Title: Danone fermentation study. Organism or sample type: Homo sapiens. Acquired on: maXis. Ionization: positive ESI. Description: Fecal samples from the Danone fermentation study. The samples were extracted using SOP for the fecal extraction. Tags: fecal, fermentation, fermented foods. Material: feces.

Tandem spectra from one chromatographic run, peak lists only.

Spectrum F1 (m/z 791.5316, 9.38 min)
- large: 124.0870,185.8893,216.9215,226.9509,228.9530,273.1504,341.2090,352.7972,362.9223,428.7451,756.4807,764.5286,764.5811,764.8573,765.1962,765.5323,765.8620,787.5173,787.6124,788.5251,788.5599,788.8849,789.0448,789.5571,789.6303,791.5338
- small: 498.8745,748.4808

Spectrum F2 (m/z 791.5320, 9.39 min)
- large: 184.8875,226.9496,764.5222,764.8535,765.1855,765.5270,765.8620,768.5283,769.0303,789.5474,791.5377
- small: 187.0350,216.9196,284.8156,352.8034,355.2169,490.8605,556.7614,619.9664,641.9474,647.8814,684.5398,747.5080,769.5278,787.5944,788.5364,789.6232,789.6764

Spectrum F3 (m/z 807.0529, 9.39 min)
- large: 226.9527,782.8456,783.5255,805.5244,807.0595
- small: 87.0425,158.9632,200.9488,206.1424,228.9540,365.1421,369.1860,411.2505,472.9076,520.1953,536.2678,716.3321,764.1821,764.8677,765.2054,777.5580,783.1960,783.8519,783.9213,784.5472,803.5296,803.6530,804.5649

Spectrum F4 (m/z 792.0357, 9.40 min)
- large: 768.5462,789.5534,792.0341
- small: 90.9771,158.9618,226.9504,236.1691,388.8517,488.8772,490.8828,508.2428,544.3691,720.6884,747.5025,756.4948,757.5117,765.2051,765.5231,769.0372,770.0245,777.7386,787.5430,788.5197,788.8507,789.0614,789.5005,789.8498,790.0699

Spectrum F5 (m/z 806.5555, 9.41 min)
- large: 226.9524,362.9254,806.5563
- small: 158.9642,212.1425,288.1517,294.9399,341.1917,367.1202,388.8552,430.9108,469.9283,472.8901,498.9006,566.8892,568.9636,587.5729,590.8683,760.8564,764.1872,764.5328,770.7490,783.2080,783.5317,792.9568,802.5448,804.0660,804.5738

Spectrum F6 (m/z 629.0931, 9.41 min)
- large: 158.9645,247.8286,609.4142,609.7542,610.0839,629.0955
- small: 90.9758,117.0910,184.8879,186.1179,226.9534,267.1677,271.1445,301.2016,302.2050,312.2093,312.3014,337.1057,379.2422,397.2427,435.2945,468.6500,590.0317,604.1025,608.7279,610.0197,610.4153

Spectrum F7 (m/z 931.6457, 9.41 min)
- large: 226.9519,362.9294,880.6308,902.6249,903.1283,903.6257,904.1205,929.1669,931.6442
- small: 158.9685,162.8321,184.7895,216.9210,320.8630,430.9309,474.3019,556.8434,588.5384,596.7430,821.9739,835.5721,902.1097,904.6506,905.9554,908.6243,929.6071,929.7281,930.1144

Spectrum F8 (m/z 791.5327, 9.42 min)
- large: 226.9511,764.8613,765.1995,768.5256,769.0355,791.5336
- small: 99.0792,158.9656,216.9194,233.1827,252.8746,255.1607,457.2975,490.8790,720.6603,756.4838,764.5186,765.5269,765.8640,769.4804,769.6169,773.8528,787.5739,787.9918,789.0396,789.2274,789.4729,789.5450

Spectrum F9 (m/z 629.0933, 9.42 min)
- large: 226.9504,609.4093,609.7493,629.0948
- small: 90.9771,117.0871,132.9824,158.9629,215.1442,270.9768,294.9444,303.2052,313.1961,322.7216,354.9015,370.0807,422.8389,422.8729,438.7922,610.0802,610.4123,612.9097,623.7847,625.4600,627.4327

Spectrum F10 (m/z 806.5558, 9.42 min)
- large: 226.9540,806.5558
- small: 150.1281,158.9655,186.1277,227.9577,255.1546,294.9445,376.9847,430.9184,464.9145,468.9700,469.3511,488.9000,498.8949,547.4022,554.8850,764.5276,764.8467,783.5363,784.1961,802.6185,802.7780,803.2264,803.5035,803.5762,804.5303,804.5963

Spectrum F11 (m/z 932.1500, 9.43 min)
- large: 902.6198,930.6350,932.1457
- small: 184.8862,200.9539,218.9168,226.9524,320.8604,420.8868,587.5459,624.8431,879.6157,880.2797,901.5370,901.5990,901.8395,902.0900,902.5410,903.0319,903.1263,903.6354,904.1249,927.6306,928.6769,928.7393,929.1733,929.6602,930.1528

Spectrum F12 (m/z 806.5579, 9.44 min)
- large: 226.9513,806.5564
- small: 158.9625,184.8849,216.9242,333.0027,362.9276,430.9133,432.9820,498.8987,505.8724,609.3990,764.4792,764.8528,765.2050,771.7115,782.8533,783.1805,783.2505,783.8763,784.2026,784.5094,785.5122,800.0129,802.5549,802.7859,803.3299,804.5700

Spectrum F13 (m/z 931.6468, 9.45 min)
- large: 931.6459
- small: 90.9780,117.0877,158.9669,226.9488,252.8759,320.8713,362.9287,490.9577,587.5559,620.3986,624.8472,737.4997,795.5627,845.5666,880.6030,901.5917,902.1113,902.6260,903.1230,903.5857,903.6469,904.1327,928.1456,928.6013,929.1671,929.6609,930.1033

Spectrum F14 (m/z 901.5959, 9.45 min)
- large: 878.5972,899.6123,901.5984
- small: 87.0433,158.9634,226.9517,362.9265,430.9064,447.2922,476.3465,498.9026,503.3185,505.3335,587.5531,841.9140,842.2598,842.5864,873.0922,879.1049,879.5934,880.2640,880.6094,880.9543,897.5626,899.1243,899.2590,899.7408,899.9420

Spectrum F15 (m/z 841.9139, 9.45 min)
- large: 841.9196
- small: 90.9758,200.9512,226.9507,362.9355,409.2659,430.9137,438.2906,447.2910,487.3410,566.8794,613.4207,620.7115,634.8432,689.4609,704.6387,764.1877,782.8538,783.1946,783.8710,784.2180,806.5576,807.5557,820.5590,838.5759,839.5787,839.9271,840.2770

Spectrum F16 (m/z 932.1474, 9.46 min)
- large: 930.6379,932.1478
- small: 226.9503,331.2185,430.9083,505.3286,556.8527,626.8425,679.4639,698.5052,737.4877,795.5579,844.0581,853.5789,879.5961,880.2906,901.6014,902.0087,902.1035,902.6238,903.1205,927.6207,928.6467,929.1630,929.5758,929.6772,929.7695,930.1703

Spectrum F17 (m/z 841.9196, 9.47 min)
- large: 841.9174
- small: 101.0972,158.9621,226.9527,362.9177,430.9044,487.3248,496.3426,554.3829,563.3825,583.3899,702.8705,719.4911,782.8642,783.8707,784.0460,807.0746,807.6059,820.5411,821.0295,837.0488,837.8896,839.0569,839.5267,839.6691,839.9273,840.1514,840.2646

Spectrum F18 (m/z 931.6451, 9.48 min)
- large: 931.6469
- small: 99.0817,115.0618,158.9660,226.9501,313.1982,362.9326,388.2452,447.2961,505.3328,619.4021,621.4222,679.4484,739.5087,795.5488,853.5923,878.5740,901.6050,902.0994,902.6127,903.1114,927.6947,928.1838,928.6276,929.1681,929.6694

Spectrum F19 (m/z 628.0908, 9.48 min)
- large: 226.9499,447.2885,621.4246,628.0908
- small: 81.0338,90.9781,117.0917,158.9646,186.1260,215.1415,247.8230,267.1800,306.2032,389.2479,409.2639,503.3174,563.3839,625.3950

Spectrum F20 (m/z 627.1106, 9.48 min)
- large: 87.0441,90.9754,99.0788,117.0868,158.9643,175.1295,186.1234,215.1444,226.9512,286.8620,331.2219,387.2324,389.2458,408.2594,445.2634,447.2978,505.3279,506.3376,545.3632,563.3848,621.4160,622.4050,624.6703,625.4557

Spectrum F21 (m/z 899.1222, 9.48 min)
- large: 87.0450,203.1273,226.9511,591.3670,841.9246,842.2531,849.5738,850.0987,855.5934,878.5924,879.1022,879.5964,880.0837,880.5860,894.7122,895.0767,895.6288,895.7118,896.0745,896.6021,896.7014,897.1556,899.1290
- small: 158.9623,596.3844,815.0244,881.6069,896.5082

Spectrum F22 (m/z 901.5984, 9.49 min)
- large: 901.5990
- small: 87.0452,226.9500,362.9324,430.9127,566.8924,587.5368,841.5870,841.9139,842.2575,842.5913,842.9139,849.5688,850.5898,855.6020,856.0901,878.5972,879.0983,879.6058,880.0980,880.6143,881.2822,881.6079,898.9384,899.1250,899.2746,899.6189,899.9648

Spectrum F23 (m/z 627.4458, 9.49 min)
- large: 81.0321,90.9797,99.0836,117.0908,118.0943,157.1056,186.1218,226.9513,244.1686,247.8264,267.1789,273.1653,302.2114,305.8698,331.2069,429.2881,438.2880,447.2933,505.3328,553.3677,583.3901,603.4143,609.0753,621.2402,621.4313

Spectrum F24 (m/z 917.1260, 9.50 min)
- large: 915.6143,917.1203
- small: 115.0754,117.0892,215.1480,226.9503,233.1744,243.9394,244.1615,247.9297,302.2093,389.2492,430.9217,447.2862,545.3776,795.5383,880.1210,893.6120,894.1194,894.6202,912.6381,912.7332,914.1478,914.6477,914.6760,914.7407,915.1397,915.4628

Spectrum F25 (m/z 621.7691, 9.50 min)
- large: 81.0324,117.0916,157.1038,186.1243,215.1463,244.1667,247.8286,248.1702,389.2505,447.2951,466.8164,618.4088,618.7446,619.0763,619.3709,619.4200,619.7532
- small: 226.9478,351.2299,429.7830,437.2910,438.2778,445.2744,467.3124,603.4185,617.9180,619.2841,619.8433

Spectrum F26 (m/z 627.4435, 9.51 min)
- large: 81.0307,117.0912,186.1211,226.9522,247.8255,267.1769,273.1861,306.2051,380.2415,389.2469,447.2957,467.3059,505.3321,563.3801,609.0648,621.4075,624.6187

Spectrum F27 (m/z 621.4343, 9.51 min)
- large: 81.0312,117.0921,157.1181,175.1321,186.1268,215.1414,226.9482,244.1685,247.8317,267.1811,273.1895,351.2320,380.2501,389.2505,408.2639,447.2963,467.3123,563.3866,617.9062,618.4142,618.7415,619.0861,619.3127,619.3721,619.4081,619.4979,619.7436,621.4263

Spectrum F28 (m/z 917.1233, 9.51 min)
- large: 226.9518,917.1262
- small: 81.0314,87.0443,101.0941,117.0888,157.1251,233.1707,282.1939,302.2055,331.2293,389.2736,430.9041,563.3729,621.4208,627.2223,677.9758,679.4624,738.5089,789.9886,853.5892,893.6157,894.1111,895.1209,911.6395,913.5580,914.1288,914.6373

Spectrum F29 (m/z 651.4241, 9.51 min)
- large: 337.1056,338.1104,628.7638,629.0980,629.4309,629.7669,648.4399
- small: 226.9459,628.0905,628.4164,630.1030,648.1122,648.7925,649.4438

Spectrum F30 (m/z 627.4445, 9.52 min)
- large: 81.0317,99.0814,115.0762,117.0895,157.1199,186.1229,215.1460,226.9518,233.1742,244.1664,267.1780,305.8733,313.1963,331.2069,344.9073,387.2386,389.2512,438.2853,505.3351,563.3832,621.4153,621.7637,625.6339,627.4395

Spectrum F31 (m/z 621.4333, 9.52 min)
- large: 117.0916,186.1210,215.1409,247.8298,267.1758,273.1877,351.2290,380.2463,389.2525,438.2907,447.2907,467.3102,618.7435,619.0791,619.3619,619.4182,619.5408,619.7513
- small: 175.1330,342.2193,351.7287,400.7719,409.2720,468.3146,505.3345,618.4007,618.6713,619.2820

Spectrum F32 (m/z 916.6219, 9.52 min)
- large: 893.6266,916.6238
- small: 87.0438,115.0764,117.0905,158.9657,226.9508,244.1680,273.1830,331.2294,387.2323,389.2652,447.3137,476.3328,503.3209,563.3813,621.4164,679.4674,680.4600,737.5052,795.5402,894.1198,894.6331,911.6087,913.5362,913.7408,914.1468,914.6531

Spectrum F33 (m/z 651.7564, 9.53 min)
- large: 337.1051,628.4163,628.7618,629.0974,629.4300,629.7637,648.4446
- small: 338.1105,339.1096,628.0829,630.0899,636.9442,648.1000,648.7747,649.4445

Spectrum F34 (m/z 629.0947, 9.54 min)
- large: 629.0953
- small: 81.0321,117.0921,186.1260,215.1429,226.9505,233.1755,247.8284,267.1766,305.8728,313.1988,389.2514,447.2925,467.3035,505.3287,563.3805,621.4241

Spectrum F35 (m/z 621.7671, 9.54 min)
- large: 81.0325,117.0875,157.1000,186.1251,216.9239,226.9491,228.8157,247.8341,248.1673,273.1893,313.1993,351.2265,380.2428,389.2505,409.2669,438.2917,438.7865,447.2926,496.3305,618.4045,618.7479,619.0222,619.0748,619.3700,619.4135,619.5297,619.7542,620.0754

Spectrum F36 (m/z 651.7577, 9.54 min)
- large: 337.1056,338.1101,628.0894,628.7594,629.0972,629.4337,629.7599,630.0962,648.4432
- small: 226.9513,628.4188,629.3027,630.7733,637.1919,648.1059,648.7742

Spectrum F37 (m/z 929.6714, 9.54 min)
- large: 99.0826,117.0904,226.9509,313.1989,389.2447,445.2755,447.2968,505.3313,563.3745,564.3813,619.4122,621.4230,677.4555,679.4671,737.5092,843.5433,853.5905,854.5982,901.6027,902.1016,911.6208,912.6273,924.8658,929.6683
- small: 273.1870

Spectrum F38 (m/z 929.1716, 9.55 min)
- large: 197.1134,226.9506,352.8981,389.2447,447.2900,505.3328,506.3479,561.3578,563.3748,564.3801,619.3993,621.4178,677.4398,679.4521,680.4728,735.4885,737.4984,793.5200,795.5280,796.5479,841.9061,853.5851,901.6035,912.6367,924.7408,925.7367,929.1738

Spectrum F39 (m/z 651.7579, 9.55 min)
- large: 337.1048,338.1071,628.7634,629.0956,629.4294,629.7623
- small: 226.9530,628.0861,628.4263,648.1072,648.3669,648.4432,649.4177

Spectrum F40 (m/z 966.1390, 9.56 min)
- large: 931.6470,932.1488,932.6518,933.1453
- small: 226.9508,930.6209,931.1260,932.5836,933.6460,966.1386

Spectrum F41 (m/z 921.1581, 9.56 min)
- large: 157.1201,215.1464,226.9503,244.1652,311.2158,389.2588,563.3743,679.4600,795.5421,916.6293,917.1244,917.6232,918.1210,918.6387
- small: 87.0450,99.0795,158.9670,159.1369,175.1310,273.1852,331.2305,447.3086,621.4210,680.4614,737.4973,789.9893,853.5831,917.0538

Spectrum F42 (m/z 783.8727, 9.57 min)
- large: 226.9525,764.5154,783.8741
- small: 87.0422,157.1204,184.8902,186.1221,355.2814,422.2611,576.6415,622.4246,628.7568,679.4634,698.9766,720.6550,764.1958,764.8582,765.1949,765.5362,778.9994,780.5137,781.2020,781.5393,781.5789,781.6467,781.8752,782.2182

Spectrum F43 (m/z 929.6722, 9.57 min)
- large: 99.0801,157.1033,175.1341,226.9526,252.8774,331.2028,389.2548,447.2937,503.3296,505.3373,563.3760,564.3860,621.4219,622.4228,677.4440,679.4540,737.5029,738.5261,795.5439,835.6108,853.5870,854.5952,880.6147,901.5945,902.0962,911.6337,924.7040,929.6730

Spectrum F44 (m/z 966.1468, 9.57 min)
- large: 226.9496,931.6446,932.1464,932.6519,933.1564
- small: 338.1086,931.5133,933.6573,934.1550

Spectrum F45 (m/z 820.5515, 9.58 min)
- large: 226.9481,798.0432,818.5870,820.5493
- small: 158.9621,362.9317,403.2710,685.5236,749.4323,762.4547,764.5203,765.2068,768.5248,769.5367,785.5643,800.0479,813.8889,816.0454,816.5430,817.0363,817.1638,817.5358,817.6255,817.6946,818.0212,818.0829,818.4363,818.5195

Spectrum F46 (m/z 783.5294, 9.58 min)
- large: 226.9495,764.5278,781.8826,783.5363
- small: 81.0341,124.0829,158.9630,359.2005,389.2514,417.2565,447.2937,533.3303,752.8635,764.1757,764.8605,765.1912,779.5224,780.5211,780.7917,781.1998,781.5333

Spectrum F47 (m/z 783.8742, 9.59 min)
- large: 783.8734
- small: 216.9233,226.9501,325.2144,447.8981,467.8015,720.6361,753.7825,763.8646,764.1975,764.5268,764.8638,780.5445,781.2039,781.5317,781.6672,781.8678,782.2158,782.3066

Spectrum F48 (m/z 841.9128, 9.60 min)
- large: 226.9520,841.9177
- small: 158.9635,159.1418,200.9502,362.9199,380.2462,429.3147,430.9223,438.7881,447.2977,467.3161,467.8130,498.9054,525.3506,525.8502,554.3637,634.8785,702.8784,783.1755,783.5458,783.8925,795.5454,820.5458,821.5621,839.5789,839.9414,840.2664

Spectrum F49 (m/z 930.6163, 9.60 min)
- large: 795.5385,907.6241,930.6208
- small: 87.0441,226.9534,273.1828,389.2475,447.2854,505.3342,563.3813,619.4014,621.4132,679.4599,680.4561,737.5081,738.5162,796.5477,853.5916,901.6025,902.0986,908.1254,908.6054,909.6113,911.6235,927.7268,928.1465,928.6522,928.7391

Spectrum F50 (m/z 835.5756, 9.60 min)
- large: 158.9600,226.9516,430.9118,467.3038,554.3628,634.8707,642.4435,832.6967,833.6101,835.5726
- small: 87.0420,215.1482,331.2221,362.9258,365.1379,371.2405,447.2892,496.3306,505.3521,513.3313,525.8502,547.4262,566.8790,738.4962,783.8862,784.2063,831.5405,831.6791

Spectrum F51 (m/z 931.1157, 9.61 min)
- large: 929.1690,931.1235
- small: 87.0435,226.9503,329.1992,371.2422,389.2523,447.2941,487.3213,505.3344,563.3731,587.5496,621.4177,735.4832,737.5015,795.5491,853.5886,878.5912,901.5974,902.6171,907.6127,908.1157,908.6183,909.6261,911.6183,920.6450,928.1449,928.6426
